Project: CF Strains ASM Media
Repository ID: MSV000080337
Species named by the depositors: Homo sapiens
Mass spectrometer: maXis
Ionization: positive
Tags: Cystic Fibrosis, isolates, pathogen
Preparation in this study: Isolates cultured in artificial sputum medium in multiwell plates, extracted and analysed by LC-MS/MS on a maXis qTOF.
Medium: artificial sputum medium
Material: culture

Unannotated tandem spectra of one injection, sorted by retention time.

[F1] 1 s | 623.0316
540.0058 100
623.0319 79
477.9865 36
558.0137 28
415.9718 21
393.9650 21
455.9861 15
331.9504 14
475.9942 11
541.0072 10
457.9885 9
353.9543 9
413.9751 9
290.9268 7
520.0683 7
329.9619 7
311.9492 7
125.9914 6
352.9463 6
559.0128 6
332.9461 6
416.9568 6
309.9573 5
289.9417 5
267.9413 5
336.9430 5
248.9136 5
411.9855 5
207.9793 5
274.9302 5
414.9521 5
206.9776 5
496.0055 4
602.0261 4
245.9327 4
291.9344 4

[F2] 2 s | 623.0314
623.0315 100
540.0046 100
558.0143 38
477.9871 29
455.9855 24
393.9724 21
475.9934 16
413.9716 12
352.9454 10
415.9717 10
541.0104 10
351.9573 9
331.9506 9
309.9449 8
457.9797 8
333.9495 7
269.9390 7
248.9168 7
416.9589 7
478.9947 7
248.9772 7
289.9398 6
292.9247 6
373.9609 6
204.9745 5
247.9299 5
268.9892 5
270.9781 5
371.9626 5
395.9635 5
308.9299 5
311.9429 5
559.0148 5
289.9984 5
204.0023 4
433.9897 4

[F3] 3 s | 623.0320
623.0310 100
540.0062 78
477.9903 33
455.9838 29
558.0178 27
393.9702 21
331.9557 17
541.0091 17
475.9959 16
373.9659 9
413.9748 9
351.9591 9
185.9459 7
415.9725 7
352.9427 7
559.0208 7
292.9211 7
290.9223 6
274.9406 6
332.9518 5
354.9331 5
353.9548 5
370.9474 5
285.9419 5
520.0062 5
289.9445 5
181.9745 5
349.9553 4
333.9522 4
336.2179 4
456.9861 4
212.9192 4
543.0081 4
289.0682 4
329.9575 4
391.9796 4

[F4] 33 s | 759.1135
622.0285 100
121.0658 24
138.0918 15
623.0316 12
388.1921 6
122.0699 5
226.0256 5
597.2366 5
621.9520 5
477.9835 4
624.0488 3

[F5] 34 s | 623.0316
540.0065 100
623.0334 94
477.9897 43
455.9839 28
558.0167 28
475.9949 21
393.9699 17
351.9609 17
413.9763 17
478.9889 15
457.9774 14
541.0042 14
247.9356 12
125.9905 11
394.9709 11
287.9444 10
559.0214 8
602.0217 8
269.9456 8
395.9636 8
415.9742 7
248.9878 7
373.9668 7
414.9606 7
477.0047 6
542.0109 6
493.9966 6
243.9306 6
353.9577 6
371.9640 6
355.9413 6
411.9811 5
212.9251 5
393.9117 5
501.7063 5
168.0045 5

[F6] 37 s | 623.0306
540.0048 100
623.0299 80
477.9878 32
558.0134 29
455.9899 20
331.9508 18
475.9938 16
393.9720 15
413.9814 14
289.9456 12
541.0089 11
415.9690 11
351.9623 10
291.9401 9
311.9549 8
478.9860 8
269.9342 7
309.9487 7
329.9559 7
247.9322 6
287.9485 6
414.9533 6
416.9520 6
149.9500 6
352.9415 6
391.9791 6
457.9761 6
542.5234 5
602.0278 5
602.9581 5
265.9525 5
456.9821 5
559.0150 5
414.9804 5
478.0589 5
560.0193 5

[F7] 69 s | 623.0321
540.0069 100
623.0303 95
477.9889 31
558.0184 28
455.9832 20
393.9719 19
413.9770 19
475.9935 16
331.9482 15
415.9734 15
541.0007 14
291.9419 11
351.9640 11
269.9322 9
289.9422 9
559.0256 8
333.9453 8
248.9811 8
309.9499 7
125.9941 7
208.9612 7
411.9799 6
127.9900 6
295.2010 6
558.0757 6
465.7397 6
290.9676 5
620.5923 5
331.9127 5
142.9455 5
167.9162 5
310.9961 5
433.9951 5
456.9975 5
102.0509 5
139.9854 5

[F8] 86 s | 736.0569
644.0095 100
645.0097 19
115.0377 18
447.7780 17
382.8681 14
118.0925 13
132.0025 12
182.0952 12
278.9217 12
548.7361 11
643.0632 11
512.8450 11
644.8640 11
369.7882 11
567.9371 10
431.1888 10
604.8242 10
534.7543 10
436.1440 10
683.9031 9
357.8639 9
411.0428 9
586.8566 9
549.0342 9
463.8923 8
589.8509 8
643.8347 8
634.4821 8
466.8855 8
520.7623 8
585.8409 8
594.7322 7
661.4100 7
378.9497 7
661.1953 7
589.7930 7

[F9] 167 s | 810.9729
188.0909 100
405.1479 37
138.0543 36
608.2290 34
421.1425 29
189.0911 26
609.2259 25
170.0785 25
204.0823 19
406.1485 15
218.0702 15
610.2325 15
168.0673 13
391.1671 13
423.1550 12
187.0777 10
172.0860 10
453.7535 10
517.6634 10
140.0674 9
234.0750 9
464.1014 9
626.2563 9
219.0739 9
126.0529 9
485.6641 8
257.1694 8
177.9927 8
236.0713 8
573.5877 8
135.0019 8
607.9267 8
645.0247 8
128.0717 7
186.0730 7
205.0851 7

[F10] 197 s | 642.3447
226.1188 100
472.2395 61
198.1242 55
355.1612 33
399.2204 27
357.1860 26
473.2416 23
358.1588 22
356.1610 21
474.2285 21
286.1337 20
242.1519 20
211.1884 20
244.1388 19
619.3475 19
455.2016 19
115.0888 19
241.0843 19
318.0916 19
266.1150 18
279.0615 17
183.1512 17
227.1136 17
455.2974 17
412.1685 16
213.0906 16
456.2123 16
525.2747 16
167.0820 15
316.0987 15
434.2162 15
191.9298 15
258.1081 15
270.1135 15
301.2360 15
317.1846 15

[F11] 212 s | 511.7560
159.1122 100
120.0800 43
461.2061 21
67.9749 20
460.2249 18
253.1343 17
203.1008 17
238.0828 16
126.0867 16
152.0312 16
361.1320 16
236.1086 16
330.2490 16
116.0751 15
188.1100 15
298.1962 15
422.1234 15
293.0942 14
431.1811 14
470.3200 14
160.1093 14
445.2013 14
362.6674 14
187.1165 14
390.1688 14
446.1858 14
212.0675 13
212.1428 13
283.1341 13
418.7115 13
44.9932 13
282.1783 13
425.6513 13
203.1234 13
157.0999 13
213.0877 13

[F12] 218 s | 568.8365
230.1125 100
213.0878 23
344.2035 21
388.0807 19
480.1088 19
136.0782 19
102.0609 17
140.8569 16
371.2116 16
231.1120 15
309.1952 15
553.2763 15
228.1734 15
259.0956 15
218.0872 15
129.1134 14
228.1373 14
340.1989 14
566.2188 13
118.0839 13
564.2433 13
357.2163 13
110.0703 12
230.1414 12
289.1629 12
326.2151 12
358.8121 12
376.0183 12
370.2126 12
214.1159 12
215.1381 12
392.2758 12
241.1473 12
284.1582 12
200.1790 11
470.3065 11

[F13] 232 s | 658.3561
302.1489 100
303.1515 25
329.2147 24
240.1323 24
129.1039 23
357.2090 22
205.0977 20
130.1091 19
258.1443 19
244.1199 14
526.3068 14
380.1619 13
206.1117 13
376.2227 13
341.1676 12
409.1870 12
259.1517 12
169.1445 11
360.2181 11
330.2307 11
568.9481 11
66.9171 11
293.9385 11
490.9580 11
330.2704 11
395.0209 11
349.6573 10
141.0693 10
256.1411 10
537.6865 10
157.1321 9
273.8950 9
538.1660 9
177.9294 9
115.0813 9
230.1460 9

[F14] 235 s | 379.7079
183.1510 100
156.1421 55
227.1015 34
199.1019 29
217.1309 26
199.1319 24
245.1311 24
253.0201 18
268.1634 18
160.0836 17
169.1418 16
169.1627 16
112.0183 16
269.0443 15
159.0766 15
268.8976 14
153.1040 13
267.1241 13
121.0924 13
147.0480 13
103.0573 13
183.1143 13
219.0952 13
288.1699 13
290.0830 13
84.0437 13
184.1530 13
188.0198 13
356.1436 13
120.0830 12
210.1178 12
323.2097 12
114.0344 12
200.1283 12
271.1744 12
289.9814 12

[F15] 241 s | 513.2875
245.1114 100
455.2646 24
171.1472 19
261.1091 15
167.1161 15
214.1342 14
217.1138 14
456.2645 13
181.0961 13
177.1190 13
421.7761 13
428.2758 13
318.1800 12
423.2427 12
395.0764 12
509.1293 12
498.0974 12
199.1230 12
342.1837 12
197.7789 11
126.0554 11
206.1118 11
318.1268 11
373.1638 11
223.0500 11
226.1183 11
159.0893 10
233.1549 10
246.1247 10
342.9509 10
460.1624 10
138.0565 10
253.1911 10
441.2487 10
148.0574 10
205.1315 10

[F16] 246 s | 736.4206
644.0128 100
213.1219 44
645.0114 33
115.0381 20
246.1461 15
733.4005 14
346.1279 13
223.1925 13
227.1868 12
284.1719 12
217.1197 12
357.1425 12
320.1475 11
116.0387 11
625.1738 11
732.4252 10
214.1261 10
502.2008 10
632.2515 10
665.7941 10
528.2563 10
644.1329 10
685.4017 10
561.0469 9
630.3036 9
442.4899 9
412.9921 9
648.1196 9
309.2409 8
389.2152 8
120.0797 8
566.8912 8
671.3400 8
695.8864 8
186.0762 8
682.0699 8

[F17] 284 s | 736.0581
644.0099 100
645.0142 28
169.1370 15
115.0366 15
475.2390 13
225.0467 12
200.1512 12
559.4147 12
315.1382 12
411.1281 12
321.2406 12
369.2730 12
389.1763 12
467.7716 12
649.6038 12
169.0827 11
486.2616 11
634.5333 11
547.2619 11
594.3116 10
639.3646 10
415.3064 10
638.9073 9
515.1849 9
677.0336 9
578.2933 9
608.9387 9
552.2817 9
472.2406 9
688.3093 9
344.1782 8
459.2423 8
492.8148 8
583.3235 8
622.0469 8
585.3273 8

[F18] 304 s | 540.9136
379.0329 100
381.0308 84
352.9470 80
354.9447 71
210.0677 49
540.9127 41
380.0381 25
355.9480 20
153.0006 19
538.9160 15
382.0355 15
200.9547 13
353.9514 13
202.9527 10
442.9217 8
300.1147 8
446.9259 7
182.0715 7
201.9580 6
209.0617 6
444.9240 6
356.9486 5
211.0715 4
272.1116 4
462.0020 4
274.0257 4
258.1079 3
458.9432 3
196.0521 3
354.9031 3
105.0323 3
212.9019 3
105.0526 3
120.9350 3
459.9466 3
68.9948 3

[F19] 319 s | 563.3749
563.3748 100
269.0606 15
296.8218 14
339.1144 13
413.1976 13
272.0000 12
436.1438 12
538.5537 11
437.0535 10
252.1102 10
282.2780 9
165.0205 9
327.0413 9
351.9506 9
296.0996 9
426.3933 9
325.8520 9
256.1028 8
262.2182 8
385.1858 8
449.0365 8
298.8459 8
265.0035 8
302.1885 8
451.1874 7
467.1603 7
369.3677 7
483.7871 7
362.1597 7
480.3130 7
406.9542 5

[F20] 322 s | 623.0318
540.0087 100
623.0296 83
477.9879 51
558.0123 30
475.9899 26
331.9562 24
413.9722 19
393.9694 19
455.9901 16
541.0050 12
571.7907 9
435.9847 8
345.9059 8
457.9861 8
372.9696 8
395.9722 8
415.9718 8
568.4966 8
309.9501 7
308.9682 7
250.9031 7
248.9935 7
141.0127 7
160.0359 7
528.1556 7
158.9765 7
573.0558 7
291.9329 7
300.0191 7
352.9369 7
436.9700 7
231.9454 7
540.0714 7
50.9689 6
122.9898 6
167.9368 6

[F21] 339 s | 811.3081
425.1349 100
426.1363 37
427.1411 29
425.2327 17
307.1053 16
409.1681 16
89.0587 13
184.0709 13
809.0198 12
450.2508 12
706.6616 12
526.0014 12
548.4197 11
572.6940 11
425.1939 11
482.1928 11
526.9684 11
285.2249 11
626.9142 11
361.8158 10
388.9091 10
484.7979 10
366.8584 10
540.9782 10
577.1984 10
671.0563 10
767.1070 10
149.1090 10
280.0284 10
716.9296 10
269.0967 9
410.1608 9
428.1481 9
623.1224 9
312.1911 9
531.4590 9

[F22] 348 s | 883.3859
453.1895 100
454.1946 33
297.1242 10
279.1541 7
432.2091 7
310.9279 6
312.3666 6
792.0544 6
452.2523 6
879.4966 6
341.1456 6
749.0294 5
298.1223 5
307.9905 5
261.9286 5
262.0574 5
604.5309 5
392.1971 5
570.9779 5
660.9961 5
298.1557 5
515.0352 5
278.3112 4
222.8866 4
809.2490 4
306.7637 4
376.9711 4
122.9369 4
707.3538 4
453.0474 4
455.2005 4
630.0636 4
724.9617 4
456.4301 4
280.1181 4
218.0754 4

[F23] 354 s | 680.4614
680.4671 100
234.8854 45
207.1778 42
99.0808 39
135.0346 39
622.0344 38
435.8333 35
485.1355 35
137.0261 34
283.1409 34
332.1882 34
290.9406 34
590.9530 33
333.0184 32
346.8681 31
211.9634 29
534.9205 29
549.1933 29
551.3145 29
622.0931 28
194.2113 28
214.0784 28
555.0974 28
573.4561 28
437.1940 27
456.8597 26
339.2431 25
450.7992 25
335.2203 24
423.1860 24
608.0314 24
677.9182 24
343.1389 23
478.2206 23
623.0237 23
623.0833 23

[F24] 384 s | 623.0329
623.0324 100
540.0061 92
415.9790 34
558.0139 33
477.9906 26
393.9668 25
331.9582 21
351.9569 19
475.9908 19
541.0117 18
455.9878 13
413.9731 11
416.9714 11
457.9849 10
269.9334 10
245.9298 9
413.8569 9
520.0002 9
274.9324 9
392.8196 9
395.9670 9
496.0056 8
125.9904 8
208.9651 8
288.9940 8
243.9709 8
333.9511 8
528.7269 8
394.9738 7
334.9326 7
478.0898 7
227.9304 7
353.9518 7
559.0379 7
291.9375 7
516.8913 7

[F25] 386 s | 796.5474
796.5499 100
86.0972 59
159.1218 30
713.0912 30
671.0356 30
356.3013 29
457.3862 28
794.2266 27
235.1807 26
265.2528 26
576.2053 26
479.0376 25
469.7463 24
686.9947 24
633.0261 24
699.9874 23
699.8717 23
707.9567 23
386.7325 22
611.2062 22
701.0081 22
133.0850 21
554.2026 21
793.4904 21
602.0994 20
735.0158 20
370.2510 19
651.8441 19
214.0694 19
588.1956 18
514.7692 18
755.3154 18
224.9122 17
297.1714 17
794.3666 17
505.0600 17

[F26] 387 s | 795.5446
795.5440 100
482.3803 10
791.5956 10
286.9867 8
431.0650 8
342.3104 8
318.1089 7
417.2321 7
704.9872 7
165.0154 7
241.1226 7
357.1422 7
563.5023 7
569.2169 7
135.0760 7
705.0927 7
176.1414 6
202.1017 6
381.1237 6
679.0511 6
225.0225 6
379.0619 6
653.5504 6
781.5715 6
415.2003 6
528.8088 6
611.1815 6
330.1475 5
628.3383 5
650.3325 5
313.1365 5
415.0059 5
437.1866 5
204.9119 5
591.0681 5
246.9793 5

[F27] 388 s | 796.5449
796.5419 100
510.2654 32
794.3541 28
191.1759 21
184.9931 19
667.1848 19
470.0613 18
108.0960 17
424.1556 17
537.4980 17
136.9237 17
455.2336 17
176.0360 17
401.0374 17
337.2367 16
437.1855 16
454.3010 16
705.0618 16
243.1272 15
459.1653 15
734.3531 15
286.1390 14
539.2922 14
630.9426 14
618.7143 14
288.1533 13
274.9358 13
487.4191 13
553.2114 13
374.9517 13
426.2420 13
638.9370 12
689.9160 12
371.1736 12
278.2849 12
651.0937 12

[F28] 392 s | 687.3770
409.1894 100
335.1564 32
410.1927 25
353.1631 23
317.1412 22
323.1592 17
411.1976 11
335.0744 8
336.1553 8
413.1944 8
301.0012 8
184.0787 7
389.6582 7
575.5071 7
371.1608 7
115.9637 7
421.2224 7
538.3691 7
228.9280 7
337.0532 7
617.2956 7
490.2705 6
411.2485 6
549.2720 6
317.3578 6
461.2076 6
137.0585 6
261.1572 6
413.1130 6
595.3169 6
223.1360 6
269.0380 6
425.1616 6
621.0103 6
318.1476 6
389.1953 6

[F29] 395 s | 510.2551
449.2029 100
510.2610 41
184.0722 19
142.9525 18
168.9972 18
304.0090 17
142.0177 17
317.1489 15
124.9397 14
347.1898 14
284.0075 13
405.1599 12
234.9978 12
198.9687 12
359.1738 12
202.1101 12
186.9910 11
373.0715 10
491.1607 10
295.1223 10
309.0904 10
335.1654 10
73.9807 10
282.2715 9
284.1784 9
293.2165 9
185.9906 9
415.1518 9
467.2165 9
155.0682 8
265.2626 8
186.0977 7
339.1329 6
450.2128 6
451.4283 6
491.0549 6

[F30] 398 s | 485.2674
445.2326 100
325.2710 18
427.2253 14
445.3335 14
428.2281 10
133.0838 10
325.2322 10
326.3266 9
158.1279 9
446.2369 9
483.3181 9
328.9677 9
461.1967 9
336.8745 8
310.8789 8
199.1118 8
378.8570 8
121.0662 8
120.9633 7
430.1289 7
367.7195 7
175.9647 7
139.0790 7
163.1211 7
349.1967 7
351.9957 7
402.2403 7
449.1001 7
461.2333 7
470.2593 6
131.0018 6
164.0084 6
423.2920 6
313.2809 6
361.1582 6
409.0505 6

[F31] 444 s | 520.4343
184.0732 100
242.2847 50
104.1071 30
506.3598 12
243.2863 11
256.9243 9
98.9896 9
341.2977 9
184.1008 9
111.1134 8
97.1040 8
133.0322 8
166.0666 7
395.0010 7
258.1115 7
211.1448 7
116.8558 7
194.9958 7
171.8621 7
107.8955 6
152.0703 6
237.1357 6
429.0162 6
501.0516 6
406.2528 6
163.0220 6
447.3407 6
151.0107 5
443.3345 5
322.9668 5
337.2063 5
391.3039 5
149.1332 5
287.0001 5
477.2336 5
213.2006 4

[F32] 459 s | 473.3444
473.3450 100
152.0407 10
222.1243 10
279.2004 10
131.0927 9
213.0742 9
155.0359 9
124.1143 9
185.1334 9
140.0746 9
193.0519 9
321.1971 9
363.1498 9
288.1056 9
346.2900 9
350.8921 8
253.0389 8
259.1754 8
405.2595 8
235.1286 8
251.0476 8
252.1543 8
274.8826 8
349.1813 8
202.1100 8
383.3113 8
172.0366 7
296.2432 7
413.2661 7
198.1506 7
414.2567 7
149.0627 7
207.1373 7
324.1644 7
355.0675 7
471.2185 7

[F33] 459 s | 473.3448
473.3472 100
133.0827 17
165.0895 17
179.0873 17
357.1987 17
471.3332 15
70.0256 15
429.2840 15
246.1023 14
298.0630 14
251.0510 13
126.8668 12
167.8389 12
327.2464 12
278.1421 12
359.2567 11
236.1664 11
354.2406 11
123.1111 11
416.2907 11
135.1268 11
360.8640 11
151.0376 10
166.9259 10
324.8881 10
306.8682 10
379.1936 10
446.7776 10
169.0437 10
302.1472 10
56.0764 10
447.7235 10
266.9812 9
345.2369 9
364.1790 9
425.2900 9

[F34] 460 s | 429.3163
429.3185 100
105.0323 11
350.3230 10
199.1286 9
182.1033 8
216.9467 8
162.0945 8
354.3192 8
410.2976 8
225.0106 8
299.1382 7
145.0589 6
201.1223 6
230.9231 6
323.1920 6
289.9781 5
339.2208 5
257.0678 5
190.1355 5
417.1266 5
168.9093 5
327.8292 5
324.3258 5
138.1545 4
297.1508 4
326.2690 4
145.0900 4

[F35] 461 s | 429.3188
429.3190 100
123.1155 22
202.1075 12
162.0338 9
228.0984 9
185.0525 8
207.0632 8
227.1747 8
339.2538 8
308.0360 8
364.2930 8
146.0614 8
325.2251 7
187.1487 7
355.2928 7
132.1030 6
109.1006 6
168.0785 6
121.0991 6
263.8239 6
322.1102 6
345.2407 6
382.3084 6
177.1454 5
293.1927 5
357.1913 5
340.3348 5
325.3362 5
327.0883 5
276.9004 5
372.1507 5
239.1666 4
143.0310 4
425.2410 4
246.8452 4
324.3188 4

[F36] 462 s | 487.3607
487.3610 100
319.1487 14
193.0853 13
175.1193 13
197.0080 13
345.1853 13
186.0842 12
246.9826 12
283.2410 12
371.1620 11
177.0918 11
262.8916 11
420.1447 11
266.1437 11
323.1814 11
146.9854 10
169.0825 10
331.2177 10
261.1315 10
330.2846 10
169.1084 10
290.1814 10
445.2664 10
150.1351 9
485.3628 9
194.1195 8
274.1123 8
327.2825 8
402.3002 8
203.1006 7
323.2636 7
442.9869 7
469.3373 7
291.1439 7
193.1185 7
245.1194 7

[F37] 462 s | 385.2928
385.2905 100
323.2526 15
227.0906 13
155.1301 12
182.0978 12
324.3255 12
283.1304 11
303.1049 11
125.0929 11
328.1891 11
190.1217 10
152.1095 10
301.2562 10
325.3324 10
217.1604 10
202.1271 9
206.9658 9
95.0852 9
327.0805 8
305.1155 8
177.0368 8
167.1159 7
383.1793 5
312.9395 5

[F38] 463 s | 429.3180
429.3187 100
412.4666 14
177.0844 14
198.1031 14
415.9864 13
185.1362 13
354.3190 13
355.0340 12
347.3008 12
247.1792 11
405.1557 11
166.0461 11
326.3084 11
152.9884 10
253.1624 10
350.2856 10
162.9763 9
179.1777 9
410.3458 9
278.2945 8
371.1579 8
419.4641 7
294.1804 7
374.2318 7
324.3300 7
425.5154 6
413.2946 6
247.0886 6
178.9170 5
226.7852 5
148.9997 5
282.8495 5

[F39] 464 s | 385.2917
385.2898 100
306.9758 19
383.2280 17
286.3032 16
327.0734 15
131.1086 14
324.3243 14
126.0284 14
300.1460 13
328.0808 12
270.2748 12
365.1770 11
125.0239 11
283.2606 11
121.0989 11
230.9651 11
233.0452 9
293.2127 9
339.6635 8
325.3250 8
109.1461 7
305.1222 7
330.0388 7
383.1206 6
382.2379 5

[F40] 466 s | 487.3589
487.3591 100
397.2838 13
121.1274 10
131.0836 10
445.1779 10
428.2794 9
358.2662 9
433.3295 8
198.9938 8
301.1975 8
181.0772 8
310.2480 8
202.1101 8
433.1764 8
256.1155 8
313.1786 8
413.1046 8
211.0985 7
381.6786 7
203.1231 7
397.1729 7
470.4011 7
259.1339 6
415.3581 6
321.2359 6
337.1916 6
151.1010 5
375.1937 5
224.1317 5
485.5550 5
273.0139 4
